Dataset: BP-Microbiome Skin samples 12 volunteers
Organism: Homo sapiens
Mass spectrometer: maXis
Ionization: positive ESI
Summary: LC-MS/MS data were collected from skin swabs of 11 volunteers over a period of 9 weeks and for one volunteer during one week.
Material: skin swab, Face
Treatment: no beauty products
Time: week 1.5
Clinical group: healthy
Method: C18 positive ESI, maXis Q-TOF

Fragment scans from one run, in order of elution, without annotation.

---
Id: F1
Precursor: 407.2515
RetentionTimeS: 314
mz: [93.0740,121.0411,125.0906,126.0998,133.9859,135.0049,162.9814,223.1282,224.2134,263.1108,368.1431,390.2546,403.1445,407.2520]
intensity: [178,163,157,181,197,163,283,191,178,160,184,200,160,999]

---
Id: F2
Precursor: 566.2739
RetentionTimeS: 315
mz: [149.1371,176.9135,199.1198,243.1512,259.1697,273.8997,297.1065,302.9389,315.0961,317.1851,410.1881,481.3152,541.5272,563.3686]
intensity: [303,271,324,282,292,330,999,298,335,298,282,340,287,521]

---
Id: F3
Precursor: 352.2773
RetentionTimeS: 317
mz: [91.0520,93.0682,138.9084,151.1050,165.1226,204.8918,219.1047,261.0385,292.1169,307.1606,335.3199,350.0950,350.1954,352.2815]
intensity: [426,301,404,419,500,301,426,353,323,455,397,478,419,999]

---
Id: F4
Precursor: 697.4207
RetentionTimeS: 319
mz: [113.0546,127.1105,201.1131,214.1072,379.2402,445.3000,456.1763,526.3078,538.9428,595.3003,603.2766,658.9326,676.4540,697.4259]
intensity: [272,272,232,272,245,250,227,300,263,227,250,227,268,999]

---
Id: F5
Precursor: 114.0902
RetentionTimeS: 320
mz: [114.0900]
intensity: [999]

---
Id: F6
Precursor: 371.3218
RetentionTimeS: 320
mz: [191.0124,199.1081,209.1880,254.2399,268.2603,269.1722,269.2585,270.2726,313.2213,318.2085,325.9467,333.2026,355.2863,371.3259]
intensity: [41,44,69,57,999,65,188,82,46,43,51,50,43,114]

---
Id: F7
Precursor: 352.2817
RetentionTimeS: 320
mz: [104.0691,106.0742,127.0725,151.0976,183.0954,187.1363,219.1428,221.1338,289.1073,320.1548,333.2878,335.1959,335.2213,352.2870]
intensity: [422,478,380,415,373,450,345,310,331,302,352,260,302,999]

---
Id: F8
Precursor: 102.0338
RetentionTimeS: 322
mz: [79.0156,97.0256]
intensity: [624,999]

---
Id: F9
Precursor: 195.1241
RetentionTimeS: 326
mz: [107.0862,121.0285,125.0883,135.0441,158.9309,167.0776,177.0165]
intensity: [653,845,871,858,999,320,615]

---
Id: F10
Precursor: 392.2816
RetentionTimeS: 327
mz: [93.0720,108.0821,123.0820,129.0750,179.1042,183.1387,231.1573,259.2015,263.2563,299.0002,335.3127,373.2372,374.2657,392.2831]
intensity: [293,284,211,225,243,270,275,243,229,229,302,302,298,999]

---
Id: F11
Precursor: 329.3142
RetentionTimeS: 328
mz: [99.8559,149.0545,167.0929,193.1202,195.1366,209.1192,247.1632,254.0361,268.1005,268.2652,269.2638,277.2180,295.2124,329.3111]
intensity: [208,191,184,170,166,222,187,173,170,999,319,219,232,749]

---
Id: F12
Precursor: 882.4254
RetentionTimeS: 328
mz: [131.0701,155.0707,173.0814,217.0995,261.1478,309.1394,389.1772,433.2035,606.2817,650.3175,865.3944,866.3984,867.3842,882.4257]
intensity: [218,424,214,416,230,297,301,297,218,270,357,741,250,999]

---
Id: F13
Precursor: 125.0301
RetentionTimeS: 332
mz: [90.0211,92.5166]
intensity: [999,351]

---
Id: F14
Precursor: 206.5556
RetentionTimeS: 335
mz: [94.0644,104.8598,105.0346,117.0896,160.9776,178.9956,195.0495,204.0511]
intensity: [323,104,999,312,173,306,318,728]

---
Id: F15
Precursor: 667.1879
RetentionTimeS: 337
mz: [89.0600,117.0917,191.1475,220.1332,256.2115,283.2229,311.1248,351.1100,353.0831,354.0679,473.3195,506.3173,518.1683,649.3403]
intensity: [262,340,306,325,344,242,242,291,999,310,262,359,271,242]

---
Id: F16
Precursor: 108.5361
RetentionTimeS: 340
mz: [89.5090,96.0102,97.5139,98.5120]
intensity: [257,450,114,999]

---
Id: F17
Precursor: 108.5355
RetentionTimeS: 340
mz: [98.0131,98.5097,98.5255]
intensity: [420,999,238]

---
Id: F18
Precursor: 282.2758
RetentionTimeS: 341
mz: [127.0480,165.1712,188.0323,193.0374,212.8993,232.1013,243.1944,253.2668,260.1658,263.2499,264.2637,267.1412,282.2745]
intensity: [388,295,439,410,374,460,273,302,273,244,453,474,999]

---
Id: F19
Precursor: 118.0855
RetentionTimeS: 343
mz: [79.9763,95.0289,115.6804,118.0877]
intensity: [87,201,179,999]

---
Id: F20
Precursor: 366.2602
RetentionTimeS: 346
mz: [102.0631,155.0378,165.0920,177.2149,229.1908,247.1382,283.0018,283.2159,284.2196,285.2201,332.2075,347.2590,348.2600,364.1903]
intensity: [651,938,969,636,802,999,969,636,621,772,742,817,742,666]

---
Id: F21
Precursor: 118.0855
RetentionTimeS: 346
mz: [99.0036,118.0856]
intensity: [224,999]

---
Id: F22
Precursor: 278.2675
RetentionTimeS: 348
mz: [85.0977,89.0562,107.0714,117.0743,133.0990,149.1321,167.1083,201.0401,219.1754,220.9212,236.1590,238.1060,242.2219,263.2434]
intensity: [452,539,695,521,999,513,521,382,478,460,487,408,547,408]

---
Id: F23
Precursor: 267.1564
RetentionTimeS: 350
mz: [105.0634,123.1196,170.9258,233.1901,245.1393,249.2054,250.9313,251.1937,267.1526]
intensity: [217,270,174,236,63,251,294,246,999]

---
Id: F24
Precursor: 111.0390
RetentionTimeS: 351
mz: [88.0237,88.0591,97.0277,99.0122,100.0330,105.0039,109.0205]
intensity: [424,145,430,999,348,480,303]

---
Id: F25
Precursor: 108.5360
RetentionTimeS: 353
mz: [90.9439,95.0153,98.0170]
intensity: [836,963,999]

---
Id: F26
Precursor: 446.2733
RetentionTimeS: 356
mz: [133.0859,151.0928,177.0826,177.1134,195.1166,209.1019,285.1563,349.2948,350.2992,351.2901,366.2837,367.3345,406.1593,423.1750]
intensity: [183,177,180,192,463,314,171,999,183,186,174,231,204,195]

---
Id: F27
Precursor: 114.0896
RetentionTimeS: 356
mz: [113.0590,114.0907]
intensity: [211,999]

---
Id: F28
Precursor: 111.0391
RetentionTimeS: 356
mz: [78.0010,86.9989,88.0205,92.9838,97.1098,100.0308,102.0330]
intensity: [519,435,999,313,137,473,305]

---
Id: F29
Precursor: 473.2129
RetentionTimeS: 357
mz: [135.0811,142.9458,175.0700,197.0995,299.1276,315.1985,355.1460,373.1337,382.3097,393.2486,393.2813,394.3280,437.2790,473.2155]
intensity: [220,224,265,241,228,265,220,245,220,265,322,224,245,999]

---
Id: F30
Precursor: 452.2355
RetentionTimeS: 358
mz: [123.0821,133.0876,186.8838,195.0674,217.1554,325.1296,371.2766,372.2786,413.1608,415.1918,417.2480,418.2354,423.1692,443.2020]
intensity: [170,156,139,203,153,253,999,300,181,128,128,134,186,136]

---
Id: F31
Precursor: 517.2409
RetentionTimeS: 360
mz: [124.9529,158.0676,202.0141,275.1219,275.1648,279.1927,313.2359,337.2052,379.2405,417.1185,474.8261,503.2982,515.3740,517.2460]
intensity: [285,325,350,276,295,280,295,285,285,295,320,285,290,999]

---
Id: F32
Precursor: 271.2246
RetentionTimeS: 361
mz: [83.0852,97.0978,119.0856,125.0973,135.1158,136.1229,171.1311,183.1308,217.1927,219.2198,235.2071,236.2021,253.8431,271.2225]
intensity: [909,513,648,378,450,450,729,468,567,531,999,441,504,828]

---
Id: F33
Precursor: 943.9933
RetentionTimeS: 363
mz: [307.1434,315.1736,339.1533,357.1531,437.2705,452.1736,456.7973,459.3213,519.3224,561.2612,707.3950,734.4020,834.7825,944.0019]
intensity: [357,474,379,561,649,365,357,365,452,554,467,496,365,999]

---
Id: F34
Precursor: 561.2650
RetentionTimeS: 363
mz: [100.0846,107.0903,133.0898,193.0402,247.1008,275.1875,302.1780,350.2180,357.1343,369.2842,460.3008,483.2490,491.3014,561.2726]
intensity: [135,143,140,151,146,140,158,143,135,143,143,140,138,999]

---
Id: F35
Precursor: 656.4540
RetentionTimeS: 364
mz: [89.0573,102.0661,117.0959,124.0787,133.0835,197.1329,225.1897,228.1973,236.9480,417.2072,464.8072,501.3014,614.1565,656.4591]
intensity: [885,579,824,596,999,570,675,639,614,605,605,631,639,955]

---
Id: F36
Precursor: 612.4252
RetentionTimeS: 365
mz: [99.0926,102.0652,225.1853,240.1196,252.1765,275.2073,293.1714,309.2059,314.8631,342.7580,379.2023,437.2372,557.2902,612.4279]
intensity: [619,595,751,528,586,512,644,743,528,545,512,520,545,999]

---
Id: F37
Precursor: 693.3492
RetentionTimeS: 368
mz: [144.0751,283.1857,294.2478,309.1847,327.2187,399.1941,403.2957,529.3732,573.4118,576.8117,583.4289,613.3906,646.2477,693.3441]
intensity: [205,179,199,192,179,189,245,212,251,182,238,202,199,999]

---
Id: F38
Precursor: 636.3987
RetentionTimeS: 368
mz: [89.0599,133.0829,177.1090,235.2058,239.1839,311.2027,340.1679,359.1883,389.1535,408.7796,517.2990,556.4408,557.4446,633.3400]
intensity: [550,999,486,669,467,907,541,486,541,586,513,596,458,586]

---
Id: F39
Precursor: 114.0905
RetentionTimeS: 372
mz: [114.0892,114.4648]
intensity: [999,174]

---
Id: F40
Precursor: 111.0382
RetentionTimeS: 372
mz: [74.9793,86.9970,97.0268,99.0140,100.0348]
intensity: [986,746,959,999,972]

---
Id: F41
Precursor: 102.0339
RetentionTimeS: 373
mz: [79.0173,88.0202,97.0295]
intensity: [662,999,856]

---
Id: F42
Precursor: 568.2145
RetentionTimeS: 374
mz: [89.0607,149.0580,149.0836,159.0788,191.1776,193.0865,199.1141,215.1329,239.1380,274.2288,341.1019,341.1406,342.1066,381.1754]
intensity: [170,999,173,209,181,207,187,170,161,167,241,201,187,161]

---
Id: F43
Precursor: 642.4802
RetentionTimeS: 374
mz: [89.0581,120.9651,188.1033,233.1900,241.2196,281.2466,313.2145,334.1999,392.7584,402.1152,461.3465,539.5304,607.4351,642.4778]
intensity: [591,277,366,460,335,999,309,330,277,345,288,298,455,643]

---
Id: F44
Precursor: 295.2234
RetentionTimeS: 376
mz: [93.0721,135.1135,137.1337,151.1223,158.9561,179.1442,181.1133,189.1233,203.1174,226.9394,259.1633,277.2148,278.2201,295.2249]
intensity: [166,166,173,246,146,184,284,201,180,142,177,208,142,999]

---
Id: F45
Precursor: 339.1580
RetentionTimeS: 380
mz: [112.0447,135.0696,142.9468,157.1267,163.0728,171.1182,199.8526,233.1810,293.2043,301.1666,334.9383,335.7683,337.1019,339.1588]
intensity: [201,60,248,239,175,205,171,124,273,226,102,64,333,999]

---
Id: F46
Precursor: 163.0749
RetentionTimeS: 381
mz: [93.9583,105.0337,120.0790,145.0096,163.0732]
intensity: [237,999,230,184,996]

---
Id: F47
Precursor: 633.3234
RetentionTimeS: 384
mz: [89.0605,102.0673,146.0938,155.0995,177.1131,185.0970,186.8647,201.1755,243.1542,255.2333,301.1663,362.2090,513.3651,633.3247]
intensity: [284,237,241,277,427,233,248,230,270,328,237,241,390,999]

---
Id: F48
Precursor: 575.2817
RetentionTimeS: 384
mz: [89.0593,133.0820,137.0940,179.1068,229.1999,239.0899,307.1643,355.2284,455.3409,487.2076,490.3017,495.3830,528.3312,575.2808]
intensity: [198,240,173,188,157,190,196,165,214,162,162,167,173,999]

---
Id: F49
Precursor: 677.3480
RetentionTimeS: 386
mz: [89.0599,95.0502,117.0863,121.0657,133.0883,177.1135,253.1626,255.2316,285.8518,296.6879,313.2039,557.4024,627.2120,677.3503]
intensity: [324,236,318,242,462,341,249,659,239,246,265,400,252,999]

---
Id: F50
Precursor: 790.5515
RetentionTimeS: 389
mz: [117.0938,177.1129,219.1432,223.1667,227.1980,267.2388,311.2964,513.3777,663.3300,693.4708,694.4828,707.3580,741.4495,788.9008]
intensity: [488,637,433,472,700,448,472,456,661,999,621,488,503,511]

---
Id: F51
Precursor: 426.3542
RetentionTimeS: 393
mz: [89.0600,95.0231,109.0994,134.0848,191.1776,242.9126,245.2295,257.2466,309.2550,309.2880,319.1935,346.2303,367.2358,426.3560]
intensity: [577,509,605,605,596,605,615,490,547,509,663,586,490,999]

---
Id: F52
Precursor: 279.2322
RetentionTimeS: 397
mz: [89.0826,107.0885,123.0822,123.1175,145.1016,149.0269,151.1127,153.0938,165.0311,205.1001,223.1018,234.1385,237.1768,279.2346]
intensity: [491,571,404,444,452,412,611,476,436,507,507,412,516,999]

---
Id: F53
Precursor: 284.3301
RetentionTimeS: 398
mz: [83.0871,136.1416,137.1268,167.1421,179.1098,194.0638,206.1320,223.1612,247.2325,265.2476,267.2262,284.3323]
intensity: [130,116,92,55,176,50,162,88,57,75,79,999]

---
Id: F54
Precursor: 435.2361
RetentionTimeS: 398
mz: [121.0615,241.2118,242.9315,252.2307,296.1852,296.8767,317.2068,339.2125,339.2455,355.2794,356.2793,405.3794,435.2303,435.2395]
intensity: [184,219,171,190,180,190,177,184,206,999,297,177,197,200]

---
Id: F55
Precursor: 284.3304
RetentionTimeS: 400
mz: [85.0611,85.1033,153.1232,157.1168,161.1391,175.1438,196.9601,205.1028,235.8479,247.2355,249.2181,265.2863,267.2317,284.3310]
intensity: [102,76,97,89,73,91,81,94,95,87,89,49,68,999]

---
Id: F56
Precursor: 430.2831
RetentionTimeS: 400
mz: [95.0852,114.0931,119.0813,151.0941,226.9515,256.2116,279.2259,321.2130,333.2986,350.3114,350.3401,351.3352,416.3393,428.3996]
intensity: [372,482,324,344,358,482,379,475,999,413,400,344,599,331]

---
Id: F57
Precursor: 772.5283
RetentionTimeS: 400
mz: [102.0652,124.0755,133.0852,143.1082,175.0886,177.1134,253.2145,261.1707,266.1677,269.2444,282.2470,416.4772,769.2593,772.5285]
intensity: [482,318,999,418,343,393,552,313,338,318,527,323,368,726]

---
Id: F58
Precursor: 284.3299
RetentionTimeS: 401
mz: [95.0872,97.9896,111.1143,119.0922,136.1160,177.1569,223.1699,223.2145,250.8621,284.3304]
intensity: [70,87,89,90,65,70,38,67,84,999]

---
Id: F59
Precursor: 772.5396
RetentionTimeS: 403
mz: [89.0621,131.0657,133.0824,134.0883,143.1057,173.0792,191.1743,223.1549,253.2160,254.2157,501.2410,755.5223,761.4545,772.5419]
intensity: [165,290,385,184,162,160,319,196,444,461,255,191,206,999]

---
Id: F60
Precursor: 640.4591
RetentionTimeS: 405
mz: [89.0592,95.0811,102.0682,133.0822,133.0948,185.1556,205.1422,227.1308,253.2146,254.2174,304.6745,364.2736,623.4365,640.4612]
intensity: [103,109,103,191,92,94,86,81,999,112,83,88,237,721]

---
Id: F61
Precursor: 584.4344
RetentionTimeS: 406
mz: [133.0879,173.1280,181.0087,239.2453,241.1747,241.2148,242.2192,279.1057,367.2620,490.1913,567.4075,568.4173,578.4321,584.4310]
intensity: [83,92,80,80,81,999,123,93,82,85,190,80,88,205]

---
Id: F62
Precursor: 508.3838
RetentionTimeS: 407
mz: [89.0589,121.1007,139.1077,177.1106,191.1757,253.1814,253.2171,254.2221,263.1015,303.2052,392.2383,491.3532,492.3609,508.3786]
intensity: [83,100,72,99,97,72,999,158,100,94,72,366,86,180]

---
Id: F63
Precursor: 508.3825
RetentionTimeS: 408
mz: [89.0619,133.0899,137.1360,210.1902,237.1226,253.2181,254.2156,359.0494,436.9133,488.3802,488.8988,491.3552,492.3571,508.3769]
intensity: [273,243,232,243,243,999,232,353,224,251,334,498,224,463]

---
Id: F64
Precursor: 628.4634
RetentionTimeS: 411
mz: [115.0719,151.0709,178.1159,188.1032,241.2146,242.2200,243.2225,265.1533,381.2142,452.8165,484.0623,611.4294,611.5483,628.4694]
intensity: [93,89,95,90,999,199,147,107,87,119,87,131,111,277]

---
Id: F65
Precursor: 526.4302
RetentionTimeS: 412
mz: [103.0404,133.0883,177.1159,180.1353,241.2268,288.9185,390.9835,391.2862,482.3187,507.3777,509.4100,510.4064,510.4632,526.4252]
intensity: [276,294,377,272,298,245,276,250,241,237,894,368,263,999]

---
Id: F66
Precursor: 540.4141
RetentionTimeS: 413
mz: [80.0564,102.0894,107.9603,123.1136,177.1119,190.1373,206.7888,241.2145,242.2216,283.2636,308.7099,329.9615,340.3180,523.3878]
intensity: [128,132,163,124,172,124,144,999,166,188,134,149,161,210]

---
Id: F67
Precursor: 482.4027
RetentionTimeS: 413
mz: [117.0917,127.1154,141.0915,175.1306,198.9487,239.1504,339.3105,407.1018,425.2780,428.1649,443.1267,465.3765,465.4335,466.3863]
intensity: [416,540,846,642,430,467,642,438,445,394,401,999,532,525]

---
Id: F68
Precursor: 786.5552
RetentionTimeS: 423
mz: [122.1003,140.0707,159.1138,164.1024,227.1998,276.1578,283.2547,286.9046,471.2282,600.3661,779.5034,783.3044,784.5400,786.5590]
intensity: [434,521,530,591,495,504,460,469,999,478,495,573,669,721]

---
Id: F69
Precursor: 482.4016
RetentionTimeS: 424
mz: [127.0278,133.0842,144.0799,165.1711,177.1111,195.1255,221.1369,228.2407,315.7171,465.2185,465.3680,465.3980,466.3670,468.3281]
intensity: [758,815,999,896,689,919,723,689,723,666,758,804,827,735]

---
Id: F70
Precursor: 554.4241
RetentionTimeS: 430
mz: [93.0663,205.0399,219.9060,253.1529,255.2289,256.2415,269.2476,327.2908,423.3407,429.2841,537.3845,537.4204,551.4533,554.4247]
intensity: [196,220,213,272,999,419,206,203,290,234,206,227,220,797]

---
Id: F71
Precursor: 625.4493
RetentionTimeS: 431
mz: [77.8747,89.0571,133.0886,173.2257,175.0989,212.1488,244.2466,255.2314,256.2355,449.3627,509.2377,545.4094,546.4075,625.4527]
intensity: [60,91,75,65,67,65,62,999,252,68,66,218,125,155]

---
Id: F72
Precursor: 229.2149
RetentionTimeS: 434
mz: [85.1039,89.0566,95.0851,97.0629,103.0747,103.0961,107.0821,111.1144,125.0937,135.1203,163.9650,177.1832,210.1324,229.2119]
intensity: [373,215,219,215,250,250,250,219,246,223,230,304,211,999]

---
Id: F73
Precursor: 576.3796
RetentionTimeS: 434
mz: [133.0853,287.1742,337.1756,370.2386,384.2477,397.3403,451.9961,479.3955,480.2906,496.4168,497.4167,526.3500,573.3060,576.3719]
intensity: [247,255,259,255,239,370,275,287,247,999,442,247,354,358]

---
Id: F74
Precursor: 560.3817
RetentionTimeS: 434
mz: [107.0842,119.0812,135.1180,147.0927,181.9542,265.1241,275.1743,277.2227,283.1792,309.2234,316.9584,524.3770,541.4973,560.3855]
intensity: [272,260,227,252,244,248,300,240,252,361,264,231,479,999]

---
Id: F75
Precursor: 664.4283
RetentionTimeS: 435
mz: [99.1212,133.0858,177.1104,217.1262,273.1633,285.1700,325.0902,347.2668,512.3471,523.7994,567.4484,568.4534,584.4744,585.4764]
intensity: [197,338,248,154,167,149,157,151,157,184,246,194,999,292]

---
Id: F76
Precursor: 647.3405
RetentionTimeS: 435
mz: [133.0838,164.1077,173.1342,217.9442,331.0421,439.3393,480.0208,500.3898,527.3863,567.3931,570.3850,580.7487,641.9350,647.3391]
intensity: [249,153,121,121,128,143,153,117,268,134,124,143,158,999]

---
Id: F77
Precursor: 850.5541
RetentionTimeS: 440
mz: [175.9899,226.9331,236.9570,282.2481,285.1025,300.8936,308.8981,311.2926,419.2682,423.2463,441.2158,498.8249,808.9767,848.6100]
intensity: [746,879,795,722,770,710,795,902,674,662,999,770,746,782]

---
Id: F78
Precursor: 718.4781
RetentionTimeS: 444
mz: [124.0876,140.0685,190.1135,210.1181,221.1489,267.1738,270.8416,353.2231,422.7725,423.2305,465.3390,466.2100,714.5937,716.5444]
intensity: [529,705,656,656,646,539,656,627,745,588,999,558,549,715]

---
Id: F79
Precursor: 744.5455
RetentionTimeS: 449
mz: [87.0471,133.0829,134.0893,221.1400,269.2464,270.2490,296.2051,313.2726,439.2346,455.3325,468.3325,728.5128,740.5400,744.5398]
intensity: [88,144,81,102,999,280,91,98,105,86,79,100,117,405]

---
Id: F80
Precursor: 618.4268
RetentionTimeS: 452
mz: [140.0661,195.0591,227.8717,280.3496,379.7020,424.9417,460.7703,487.1158,497.3925,533.2734,583.3912,586.2420,616.4054,618.4286]
intensity: [201,226,204,201,215,193,222,197,237,233,219,226,208,999]

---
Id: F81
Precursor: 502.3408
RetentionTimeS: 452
mz: [99.1164,107.0719,133.0880,153.1403,158.9635,195.0646,195.1192,211.2475,305.2268,379.2799,405.3524,406.3543,422.3784,434.8380]
intensity: [119,141,287,132,122,119,250,124,119,122,999,332,193,159]

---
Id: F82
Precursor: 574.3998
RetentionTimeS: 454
mz: [177.1380,190.1973,215.1238,271.2539,284.0526,311.2924,315.0814,384.1770,393.2385,453.3508,537.0067,555.5168,571.4364,574.3973]
intensity: [173,152,150,252,157,205,155,160,152,430,231,247,218,999]

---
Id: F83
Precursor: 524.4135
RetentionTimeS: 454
mz: [89.0595,97.0980,133.0827,185.1293,210.7811,239.1544,269.2474,270.2497,271.2816,287.1570,317.2029,507.3868,508.4041,524.4139]
intensity: [35,37,47,26,26,27,999,146,28,26,56,125,81,225]

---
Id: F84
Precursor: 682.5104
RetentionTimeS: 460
mz: [125.1440,133.0847,137.0802,177.1119,255.2498,295.2638,296.2663,321.2892,507.3065,603.4439,604.4528,665.4764,666.4678,682.5122]
intensity: [84,94,88,102,102,999,276,98,85,254,100,170,109,503]

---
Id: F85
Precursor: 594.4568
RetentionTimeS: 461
mz: [145.1302,215.1288,276.1417,295.2628,296.2691,391.2368,495.3554,515.3921,577.4261,577.4593,578.4371,579.4288,592.4702,594.4651]
intensity: [113,174,139,999,164,132,127,213,176,148,123,127,123,393]

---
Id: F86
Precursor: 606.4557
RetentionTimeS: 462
mz: [99.0444,121.1006,245.2292,247.2349,256.8478,280.1583,283.2626,307.2663,373.1523,538.3667,589.4260,590.4351,603.4272,606.4616]
intensity: [161,156,286,248,179,152,181,999,152,165,203,188,174,483]

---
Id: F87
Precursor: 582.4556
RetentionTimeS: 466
mz: [133.0760,150.1438,245.1701,258.9839,282.2432,283.1624,283.2623,284.2637,299.1583,373.3447,459.0689,565.4331,579.4308,582.4481]
intensity: [97,117,117,91,90,100,999,356,86,88,93,174,86,230]

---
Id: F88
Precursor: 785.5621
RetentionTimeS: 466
mz: [131.0679,133.0852,177.1117,256.2303,276.1512,283.2907,284.2727,311.2846,313.2143,317.1317,360.8406,473.2082,509.4483,720.4882]
intensity: [416,534,555,451,500,472,423,715,444,402,576,999,416,444]

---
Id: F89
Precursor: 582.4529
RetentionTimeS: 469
mz: [205.1364,228.9138,241.2635,242.7975,283.2610,284.2645,333.2914,539.3910,546.8639,554.3368,565.4315,566.4689,570.9299,582.4604]
intensity: [144,147,149,154,999,473,149,133,147,203,228,142,149,412]

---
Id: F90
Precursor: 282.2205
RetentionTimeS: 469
mz: [109.1033,132.9888,133.0965,141.1219,210.1299,210.8705,211.1337,214.9897,227.2026,263.2251,265.9141,266.0989,279.9166,282.2213]
intensity: [83,87,149,89,94,125,128,83,113,134,77,125,125,999]

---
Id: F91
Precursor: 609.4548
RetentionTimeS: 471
mz: [118.0832,133.0823,177.1112,191.2297,230.9911,236.0613,239.1440,283.2628,284.2646,285.2685,469.7921,503.3313,607.3983,609.4559]
intensity: [56,103,66,42,41,42,41,999,326,69,45,46,63,177]
